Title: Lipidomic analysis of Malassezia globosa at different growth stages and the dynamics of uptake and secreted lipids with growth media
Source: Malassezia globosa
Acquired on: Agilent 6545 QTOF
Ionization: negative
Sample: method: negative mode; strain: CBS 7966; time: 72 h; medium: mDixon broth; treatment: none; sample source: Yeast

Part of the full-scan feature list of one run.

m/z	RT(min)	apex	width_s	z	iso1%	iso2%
234.762	28.26	8.3e2	3	-	-	-
223.028	28.28	8.8e2	2	-	-	-
116.026	28.29	1.3e3	3	-	-	-
197.023	28.29	1.1e3	5	-	-	-
132.879	28.30	1.0e3	19	-	-	-
219.030	28.30	9.3e2	2	-	-	-
255.234	28.32	9.9e2	8	-	-	-
206.013	28.32	9.6e2	11	-	-	-
1053.868	28.34	1.4e3	29	-	-	-
224.019	28.36	1.0e3	6	-	-	-
223.020	28.37	9.7e2	5	-	-	-
109.009	28.39	1.8e3	5	-	-	-
203.016	28.39	8.6e2	2	-	-	-
114.936	28.41	1.3e3	2	-	-	-
175.022	28.42	1.2e3	3	-	-	-
151.020	28.42	9.8e2	4	-	-	-
134.877	28.42	1.1e3	4	-	-	-
130.017	28.45	1.7e3	2	-	-	-
109.041	28.46	1.4e3	9	-	-	-
119.025	28.47	1.1e3	4	-	-	-
104.001	28.50	1.1e3	5	-	-	-
151.000	28.50	1.0e3	4	-	-	-
198.021	28.50	9.1e2	4	-	-	-
225.016	28.52	1.1e3	7	-	-	-
108.012	28.54	9.8e2	2	-	-	-
157.007	28.57	1.1e3	1	-	-	-
107.013	28.58	1.1e3	2	-	-	-
180.013	28.59	1.2e3	3	-	-	-
223.020	28.60	1.3e3	6	-	-	-
132.879	28.60	9.3e2	10	-	-	-
221.025	28.61	1.3e3	3	-	-	-
182.988	28.62	1.6e3	15	-	-	-
199.019	28.63	8.6e2	13	-	-	-
109.041	28.63	1.5e3	4	-	-	-
163.909	28.63	1.1e3	3	-	-	-
204.017	28.65	1.2e3	3	-	-	-
197.023	28.65	8.6e2	6	-	-	-
155.874	28.66	1.4e3	3	-	-	-
146.962	28.67	1.1e3	7	-	-	-
284.267	28.69	8.7e2	5	-	-	-
180.012	28.70	9.9e2	6	-	-	-
111.004	28.70	1.3e3	9	-	-	-
151.022	28.70	1.0e3	2	-	-	-
223.020	28.71	1.4e3	5	-	-	-
207.010	28.71	1.2e3	2	-	-	-
134.877	28.71	1.0e3	10	-	-	-
181.010	28.73	1.3e3	3	-	-	-
339.328	28.75	9.6e2	5	-	-	-
110.008	28.75	1.0e3	3	-	-	-
204.016	28.77	1.3e3	6	-	-	-
203.018	28.78	9.0e2	3	-	-	-
174.828	28.80	1.1e3	18	-	-	-
223.021	28.81	1.9e3	19	-	-	-
805.986	28.81	1.1e3	2	-	-	-
1036.994	28.81	8.7e2	4	-	-	-
107.025	28.83	1.5e3	4	-	-	-
187.840	28.83	8.6e2	3	-	-	-
239.061	28.85	1.2e3	2	-	-	-
157.871	28.85	1.1e3	3	-	-	-
202.020	28.85	8.7e2	3	-	-	-
134.877	28.86	1.0e3	6	-	-	-
163.908	28.86	9.7e2	5	-	-	-
110.007	28.87	1.0e3	11	-	-	-
150.024	28.87	1.0e3	2	-	-	-
151.021	28.92	9.6e2	7	-	-	-
114.936	28.93	9.9e2	5	-	-	-
108.012	28.93	8.5e2	6	-	-	-
230.766	28.94	9.2e2	7	-	-	-
132.879	28.94	8.3e2	5	-	-	-
232.764	29.00	9.1e2	7	-	-	-
176.020	29.01	1.9e3	6	-	-	-
106.041	29.01	8.5e2	7	-	-	-
234.761	29.02	9.8e2	2	-	-	-
198.023	29.03	8.4e2	4	-	-	-
199.018	29.05	9.6e2	3	-	-	-
207.010	29.08	1.2e3	3	-	-	-
165.906	29.13	8.3e2	22	-	-	-
1057.866	29.14	9.6e2	8	-	-	-
138.860	29.16	1.3e3	3	-	-	-
225.796	29.19	1.3e3	6	-	-	-
175.024	29.19	1.2e3	2	-	-	-
121.041	29.26	1.0e3	1	-	-	-
130.041	29.26	8.3e2	1	-	-	-
160.008	29.26	9.9e2	8	-	-	-
146.962	29.28	1.3e3	6	-	-	-
223.021	29.29	1.5e3	5	-	-	-
284.269	29.30	1.0e3	2	-	-	-
134.876	29.30	9.5e2	8	-	-	-
203.017	29.32	1.0e3	17	-	-	-
264.966	29.32	9.3e2	7	-	-	-
132.880	29.35	9.1e2	7	-	-	-
205.013	29.36	1.7e3	14	-	-	-
107.025	29.37	1.6e3	8	-	-	-
104.001	29.37	8.7e2	10	-	-	-
174.956	29.38	1.5e3	5	-	-	-
163.908	29.38	8.9e2	3	-	-	-
157.871	29.40	1.1e3	6	-	-	-
182.921	29.41	8.4e2	9	-	-	-
138.860	29.42	1.0e3	8	-	-	-
109.041	29.44	1.6e3	4	-	-	-
157.015	29.46	8.3e2	2	-	-	-
180.013	29.46	8.7e2	3	-	-	-
107.025	29.47	1.6e3	2	-	-	-
264.966	29.50	8.2e2	5	-	-	-
255.233	29.52	8.7e2	4	-	-	-
116.026	29.53	1.4e3	4	-	-	-
106.041	29.53	1.5e3	1	-	-	-
174.828	29.53	1.2e3	3	-	-	-
196.026	29.60	8.5e2	5	-	-	-
109.041	29.62	1.7e3	4	-	-	-
161.004	29.62	1.2e3	5	-	-	-
109.009	29.64	9.4e2	6	-	-	-
119.025	29.65	1.1e3	6	-	-	-
206.013	29.67	9.9e2	9	-	-	-
182.921	29.67	9.5e2	13	-	-	-
293.178	29.68	8.7e2	8	-	-	-
180.924	29.69	1.2e3	2	-	-	-
223.019	29.70	1.3e3	3	-	-	-
220.027	29.70	1.4e3	11	-	-	-
134.877	29.70	8.3e2	2	-	-	-
207.010	29.71	1.1e3	5	-	-	-
221.027	29.72	8.4e2	3	-	-	-
223.021	29.73	1.3e3	1	-	-	-
203.017	29.74	1.3e3	4	-	-	-
154.015	29.77	1.0e3	3	-	-	-
223.019	29.77	1.2e3	8	-	-	-
134.877	29.78	8.4e2	3	-	-	-
132.879	29.79	9.3e2	17	-	-	-
219.030	29.82	1.1e3	10	-	-	-
221.800	29.83	1.4e3	5	-	-	-
134.878	29.86	8.9e2	5	-	-	-
146.962	29.87	1.0e3	5	-	-	-
146.908	29.87	9.6e2	2	-	-	-
174.956	29.88	1.2e3	4	-	-	-
264.966	29.89	1.0e3	6	-	-	-
130.017	29.90	1.9e3	4	-	-	-
202.020	29.90	1.4e3	2	-	-	-
177.017	29.90	1.7e3	3	-	-	-
223.021	29.90	1.1e3	11	-	-	-
127.897	29.90	1.0e3	4	-	-	-
207.010	29.93	9.9e2	2	-	-	-
134.877	29.95	8.7e2	2	-	-	-
104.001	29.95	1.1e3	2	-	-	-
175.023	29.96	9.4e2	2	-	-	-
284.269	29.97	1.2e3	2	-	-	-
146.962	29.98	1.2e3	4	-	-	-
157.015	30.03	9.1e2	6	-	-	-
114.936	30.05	1.2e3	4	-	-	-
166.908	30.07	8.6e2	4	-	-	-
178.016	30.07	1.5e3	7	-	-	-
134.877	30.11	1.3e3	18	-	-	-
157.871	30.14	1.4e3	3	-	-	-
1053.869	30.15	1.5e3	22	-	-	-
146.963	30.18	1.1e3	2	-	-	-
181.010	30.19	8.5e2	3	-	-	-
104.997	30.20	1.3e3	5	-	-	-
174.828	30.20	9.6e2	2	-	-	-
127.898	30.23	1.3e3	1	-	-	-
119.025	30.23	1.3e3	6	-	-	-
160.008	30.25	1.2e3	3	-	-	-
107.013	30.25	8.5e2	4	-	-	-
114.936	30.28	1.3e3	3	-	-	-
221.024	30.31	1.4e3	15	-	-	-
132.879	30.34	9.1e2	6	-	-	-
219.030	30.38	8.9e2	3	-	-	-
265.149	30.41	9.4e2	4	-	-	-
146.962	30.43	9.5e2	13	-	-	-
153.016	30.45	1.8e3	3	-	-	-
132.880	30.48	8.6e2	4	-	-	-
805.985	30.49	9.3e2	2	-	-	-
223.020	30.49	1.2e3	5	-	-	-
180.924	30.50	8.5e2	10	-	-	-
174.956	30.61	1.3e3	3	-	-	-
220.027	30.65	1.1e3	8	-	-	-
106.041	30.67	8.3e2	6	-	-	-
176.020	30.68	1.1e3	10	-	-	-
105.017	30.69	9.7e2	4	-	-	-
153.016	30.69	1.5e3	7	-	-	-
146.964	30.69	1.0e3	7	-	-	-
116.025	30.72	1.2e3	4	-	-	-
175.022	30.75	1.1e3	2	-	-	-
134.036	30.81	9.5e2	4	-	-	-
104.997	30.82	1.4e3	3	-	-	-
151.021	30.84	9.8e2	5	-	-	-
264.967	30.85	8.4e2	4	-	-	-
134.877	30.93	8.5e2	6	-	-	-
297.155	30.94	8.3e2	2	-	-	-
